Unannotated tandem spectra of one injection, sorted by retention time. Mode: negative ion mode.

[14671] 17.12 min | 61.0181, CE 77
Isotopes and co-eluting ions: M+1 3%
<x>61.018 60.993</x>
<intensity>100 1</intensity>

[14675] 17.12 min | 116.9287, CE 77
<x>116.929 99.926 73.029 74.308 58.525</x>
<intensity>100 36 7 2 2</intensity>

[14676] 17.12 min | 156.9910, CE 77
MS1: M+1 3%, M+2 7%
<x>59.014</x>
<intensity>100</intensity>

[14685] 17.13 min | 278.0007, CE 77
<x>62.323 255.614 51.724 127.228</x>
<intensity>100 99 98 86</intensity>

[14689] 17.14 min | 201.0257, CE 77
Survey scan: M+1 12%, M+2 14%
<x>59.014 201.026 157.036 95.067 45.965</x>
<intensity>100 6 4 3 3</intensity>

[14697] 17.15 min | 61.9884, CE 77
<x>61.988 45.994</x>
<intensity>100 7</intensity>

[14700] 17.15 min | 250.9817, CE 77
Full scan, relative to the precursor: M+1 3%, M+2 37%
<x>193.322 54.108 82.117 210.947 75.973 52.699</x>
<intensity>100 95 94 91 86 81</intensity>

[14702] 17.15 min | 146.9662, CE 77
<x>61.989 87.009 71.066 106.029 45.994 87.098</x>
<intensity>100 4 4 4 4 4</intensity>

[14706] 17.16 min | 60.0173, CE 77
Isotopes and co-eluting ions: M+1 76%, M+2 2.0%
<x>60.017</x>
<intensity>100</intensity>

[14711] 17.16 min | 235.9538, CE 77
<x>59.014 232.742 166.651 178.084 87.730 142.190 52.582 66.729</x>
<intensity>100 82 68 66 63 61 59 54</intensity>

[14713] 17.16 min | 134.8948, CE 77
<x>134.895 99.926 57.924</x>
<intensity>100 16 5</intensity>

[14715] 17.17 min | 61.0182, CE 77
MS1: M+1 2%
<x>61.018 60.993</x>
<intensity>100 1</intensity>

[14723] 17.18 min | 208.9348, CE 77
<x>67.900 91.485 135.773 56.935</x>
<intensity>100 97 94 91</intensity>

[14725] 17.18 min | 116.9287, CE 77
<x>116.929 99.926 73.030</x>
<intensity>100 34 8</intensity>

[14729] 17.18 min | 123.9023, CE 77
<x>123.902 94.030 45.951 77.780 53.416 114.578</x>
<intensity>100 11 10 9 8 8</intensity>

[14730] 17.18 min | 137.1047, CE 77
<x>137.105 40.943 124.961 135.041</x>
<intensity>100 17 17 15</intensity>

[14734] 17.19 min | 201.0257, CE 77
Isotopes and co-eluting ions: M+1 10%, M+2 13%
<x>59.014 201.027 51.902 157.036 79.956</x>
<intensity>100 5 4 4 3</intensity>

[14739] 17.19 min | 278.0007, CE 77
<x>61.989 51.697 83.817 100.112 75.688 69.154 73.706</x>
<intensity>100 75 71 67 66 65 62</intensity>

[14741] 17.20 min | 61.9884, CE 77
<x>61.988 45.994</x>
<intensity>100 7</intensity>

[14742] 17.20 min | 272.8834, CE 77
<x>116.929 99.926 272.884 150.304 262.677 135.379 60.805</x>
<intensity>100 40 7 4 4 3 3</intensity>

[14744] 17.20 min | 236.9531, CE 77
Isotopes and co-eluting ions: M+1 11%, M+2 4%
<x>116.929 99.926 82.568 175.355 191.840</x>
<intensity>100 28 4 4 4</intensity>

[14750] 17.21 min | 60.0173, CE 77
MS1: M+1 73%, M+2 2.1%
<x>60.017</x>
<intensity>100</intensity>

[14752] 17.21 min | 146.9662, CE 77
<x>61.988 45.994 106.352 112.695 98.024 102.763 135.611</x>
<intensity>100 4 3 3 3 3 3</intensity>

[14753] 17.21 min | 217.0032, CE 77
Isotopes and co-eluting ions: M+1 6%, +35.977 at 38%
<x>59.014 174.993 217.002 109.120 85.991</x>
<intensity>100 27 8 6 6</intensity>

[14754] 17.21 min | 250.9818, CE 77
<x>123.444 119.420 166.055 110.399 53.282 100.724 178.736</x>
<intensity>100 99 95 92 92 84 82</intensity>

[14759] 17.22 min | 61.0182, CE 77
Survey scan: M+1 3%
<x>61.018 60.993</x>
<intensity>100 1</intensity>

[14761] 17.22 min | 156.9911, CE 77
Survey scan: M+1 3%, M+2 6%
<x>59.014 45.026 116.983</x>
<intensity>100 10 8</intensity>

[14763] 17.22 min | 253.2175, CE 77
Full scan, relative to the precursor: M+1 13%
<x>253.218 84.161</x>
<intensity>100 12</intensity>

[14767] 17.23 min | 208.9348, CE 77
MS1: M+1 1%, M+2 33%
<x>80.588 150.179 140.798 160.715 48.293 46.798 48.464</x>
<intensity>100 98 95 86 80 77 73</intensity>

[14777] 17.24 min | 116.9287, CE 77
<x>116.929 99.926 73.030 103.906 73.991</x>
<intensity>100 36 7 2 1</intensity>

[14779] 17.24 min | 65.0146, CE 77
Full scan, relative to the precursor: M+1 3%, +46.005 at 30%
<x>65.015 43.659</x>
<intensity>100 4</intensity>

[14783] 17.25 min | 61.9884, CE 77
<x>61.988 45.994</x>
<intensity>100 7</intensity>

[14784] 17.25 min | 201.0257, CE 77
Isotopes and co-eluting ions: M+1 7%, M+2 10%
<x>59.014 157.036 201.025 48.901</x>
<intensity>100 4 4 3</intensity>

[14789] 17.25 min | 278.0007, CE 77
<x>61.988 175.518 181.571 77.633</x>
<intensity>100 73 64 59</intensity>

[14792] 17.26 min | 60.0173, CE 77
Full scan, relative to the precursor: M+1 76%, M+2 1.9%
<x>60.017</x>
<intensity>100</intensity>

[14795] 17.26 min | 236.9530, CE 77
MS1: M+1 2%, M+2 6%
<x>116.929 99.926 194.981 100.934 225.271 86.895</x>
<intensity>100 35 7 7 5 5</intensity>

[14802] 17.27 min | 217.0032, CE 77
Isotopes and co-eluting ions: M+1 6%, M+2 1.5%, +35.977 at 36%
<x>59.014 174.993 217.003 156.990</x>
<intensity>100 23 12 6</intensity>

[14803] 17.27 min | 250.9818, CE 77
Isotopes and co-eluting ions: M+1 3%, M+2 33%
<x>74.599 210.072 90.228 85.480 93.824 129.898</x>
<intensity>100 96 94 88 88 87</intensity>

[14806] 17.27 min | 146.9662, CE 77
<x>61.988 89.017 45.994 60.018</x>
<intensity>100 4 4 4</intensity>

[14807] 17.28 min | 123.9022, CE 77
<x>123.902 94.030 43.039 93.107</x>
<intensity>100 15 12 11</intensity>

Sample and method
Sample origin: Escherichia coli
Mass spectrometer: Thermo Orbitrap Exploris 240
Time: 0 h
Strain: clinical isolate
Material: bacterial cell pellet
Treatment: untreated growth control
Dataset: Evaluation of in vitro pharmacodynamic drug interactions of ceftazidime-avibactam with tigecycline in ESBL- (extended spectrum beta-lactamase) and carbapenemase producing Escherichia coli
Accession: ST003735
